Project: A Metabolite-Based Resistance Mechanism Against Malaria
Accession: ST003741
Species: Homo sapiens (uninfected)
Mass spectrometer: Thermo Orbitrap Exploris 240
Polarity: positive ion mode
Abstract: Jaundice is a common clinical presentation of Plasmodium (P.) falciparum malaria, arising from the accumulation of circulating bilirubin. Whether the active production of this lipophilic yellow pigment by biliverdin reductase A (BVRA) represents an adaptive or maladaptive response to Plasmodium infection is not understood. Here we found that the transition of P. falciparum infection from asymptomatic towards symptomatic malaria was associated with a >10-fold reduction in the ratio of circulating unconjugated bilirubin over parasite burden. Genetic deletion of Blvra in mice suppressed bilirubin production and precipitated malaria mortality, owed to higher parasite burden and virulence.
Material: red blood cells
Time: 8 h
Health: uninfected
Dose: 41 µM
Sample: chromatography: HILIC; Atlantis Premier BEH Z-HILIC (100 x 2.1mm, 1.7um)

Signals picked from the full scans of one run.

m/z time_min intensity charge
794.314 16.51 2.6e5 -
846.607 16.51 2.1e5 2
847.218 16.51 1.6e5 -
721.287 16.52 6.7e5 -
721.192 16.52 6.3e5 -
858.282 16.52 4.9e5 -
850.337 16.52 4.6e5 -
893.057 16.52 3.9e5 -
850.224 16.52 3.7e5 -
800.102 16.52 3.6e5 -
800.153 16.52 3.5e5 -
840.889 16.52 3.0e5 -
888.467 16.52 2.2e5 1
759.149 16.52 2.1e5 -
793.684 16.52 1.2e5 -
796.210 16.54 5.9e5 -
759.301 16.54 5.9e5 -
842.111 16.54 5.9e5 -
796.158 16.54 4.8e5 -
723.335 16.54 4.6e5 -
893.115 16.54 4.3e5 -
723.240 16.54 3.6e5 -
805.529 16.54 3.3e5 -
757.752 16.54 2.9e5 -
797.684 16.54 2.9e5 -
723.144 16.54 2.9e5 -
757.702 16.54 2.7e5 -
896.347 16.54 2.6e5 -
839.943 16.54 2.5e5 3
891.468 16.54 2.3e5 -
88.562 16.54 2.1e5 -
799.263 16.55 7.6e5 -
759.401 16.55 7.1e5 -
843.944 16.55 6.7e5 -
892.939 16.55 3.8e5 -
757.001 16.55 3.7e5 -
846.664 16.55 2.7e5 -
839.332 16.55 2.4e5 -
759.099 16.55 1.5e5 -
888.762 16.55 1.4e5 -
849.552 16.55 1.2e5 -
838.997 16.57 5.4e5 -
889.881 16.57 5.3e5 -
891.236 16.57 4.7e5 -
779.608 16.57 3.5e5 -
888.351 16.57 3.4e5 -
858.392 16.57 3.3e5 -
846.774 16.57 3.2e5 -
887.701 16.57 3.1e5 -
837.885 16.57 2.9e5 -
795.525 16.57 2.8e5 1
793.945 16.57 2.6e5 -
723.287 16.57 2.4e5 -
837.830 16.57 1.7e5 -
799.105 16.58 4.7e5 -
757.652 16.58 4.4e5 -
889.939 16.58 3.9e5 -
796.737 16.58 3.9e5 -
813.162 16.58 3.6e5 -
894.467 16.58 2.7e5 -
795.314 16.58 2.6e5 -
795.737 16.58 2.4e5 -
844.107 16.58 2.0e5 -
714.725 16.58 1.7e5 -
98.974 16.58 1.6e5 -
98.968 16.58 1.4e5 -
796.263 16.60 6.8e5 -
759.351 16.60 6.1e5 -
840.444 16.60 6.1e5 -
757.051 16.60 5.5e5 -
893.175 16.60 5.2e5 -
888.233 16.60 4.9e5 1
721.144 16.60 4.7e5 -
890.352 16.60 4.4e5 -
891.703 16.60 4.3e5 -
759.602 16.60 4.2e5 -
759.200 16.60 4.0e5 -
858.337 16.60 4.0e5 -
892.997 16.60 4.0e5 -
794.262 16.60 3.3e5 -
838.553 16.60 3.2e5 -
890.174 16.60 2.9e5 -
800.682 16.60 2.7e5 -
893.702 16.60 2.7e5 -
795.368 16.60 2.3e5 -
779.334 16.60 2.0e5 -
887.172 16.60 1.9e5 -
93.457 16.60 1.1e5 -
797.527 16.61 5.8e5 -
721.335 16.61 5.6e5 -
893.350 16.61 5.3e5 1
797.948 16.61 5.0e5 -
841.833 16.61 4.9e5 -
721.383 16.61 4.6e5 -
893.586 16.61 4.2e5 -
850.667 16.61 3.1e5 -
93.482 16.61 2.8e5 -
813.109 16.61 2.7e5 -
795.683 16.61 2.3e5 -
848.163 16.61 2.1e5 -
837.218 16.61 2.0e5 -
88.550 16.61 1.3e5 -
796.104 16.63 4.1e5 -
844.663 16.63 3.7e5 2
797.736 16.63 3.2e5 -
840.667 16.63 3.1e5 -
839.886 16.63 2.8e5 -
758.200 16.63 2.7e5 -
892.820 16.63 2.6e5 -
805.793 16.63 2.3e5 -
837.386 16.63 2.2e5 -
840.832 16.63 2.1e5 -
843.498 16.65 7.3e5 1
721.097 16.65 5.2e5 -
800.525 16.65 4.8e5 -
721.478 16.65 4.5e5 1
894.407 16.65 4.1e5 -
758.500 16.65 4.1e5 -
800.419 16.65 3.9e5 -
889.999 16.65 3.3e5 -
838.609 16.65 3.1e5 -
797.633 16.65 3.0e5 -
887.291 16.65 2.9e5 -
839.276 16.65 2.8e5 3
756.450 16.65 2.7e5 -
848.107 16.65 2.5e5 -
843.055 16.65 2.3e5 -
800.840 16.65 2.1e5 -
849.273 16.65 2.0e5 -
887.643 16.65 1.9e5 -
837.275 16.65 1.9e5 -
838.775 16.66 6.4e5 -
796.421 16.66 4.5e5 -
844.163 16.66 4.3e5 3
893.526 16.66 4.0e5 -
893.468 16.66 3.9e5 -
798.630 16.66 3.9e5 -
892.410 16.66 3.9e5 -
838.721 16.66 3.6e5 -
798.684 16.66 2.7e5 -
846.163 16.66 2.6e5 1
848.218 16.66 2.3e5 1
837.163 16.66 2.0e5 -
756.651 16.66 2.0e5 -
805.580 16.66 2.0e5 -
805.048 16.66 1.3e5 -
798.473 16.68 7.0e5 -
758.550 16.68 6.7e5 1
842.276 16.68 5.8e5 -
838.887 16.68 5.8e5 -
798.579 16.68 5.8e5 -
893.291 16.68 5.7e5 -
844.885 16.68 5.3e5 3
889.822 16.68 5.0e5 -
842.166 16.68 4.9e5 -
758.450 16.68 4.4e5 -
891.763 16.68 4.4e5 -
845.052 16.68 4.3e5 2
893.409 16.68 4.2e5 -
794.789 16.68 4.1e5 -
840.221 16.68 4.0e5 3
887.939 16.68 3.8e5 -
800.786 16.68 3.5e5 1
844.996 16.68 3.4e5 -
893.645 16.68 3.4e5 1
801.838 16.68 3.2e5 -
839.552 16.68 3.1e5 -
756.501 16.68 2.7e5 -
858.448 16.68 2.7e5 -
894.702 16.68 2.4e5 -
890.115 16.68 2.3e5 -
898.700 16.68 2.2e5 -
838.498 16.68 2.2e5 3
801.049 16.68 2.2e5 -
772.605 16.68 2.1e5 -
801.998 16.68 1.8e5 -
849.439 16.68 1.7e5 -
801.364 16.68 1.7e5 -
804.419 16.68 1.6e5 -
762.048 16.68 1.6e5 -
891.822 16.69 7.2e5 -
758.400 16.69 7.1e5 -
892.351 16.69 6.7e5 -
850.278 16.69 6.1e5 -
842.832 16.69 5.7e5 -
842.942 16.69 5.6e5 2
795.839 16.69 5.3e5 -
758.350 16.69 4.6e5 -
795.472 16.69 4.4e5 1
894.584 16.69 4.1e5 -
758.100 16.69 3.8e5 2
779.790 16.69 3.8e5 -
805.686 16.69 3.5e5 -
845.108 16.69 3.5e5 2
800.630 16.69 3.5e5 -
804.522 16.69 3.4e5 -
760.699 16.69 3.3e5 -
846.104 16.69 3.3e5 -
798.735 16.69 3.2e5 -
722.334 16.69 3.2e5 -
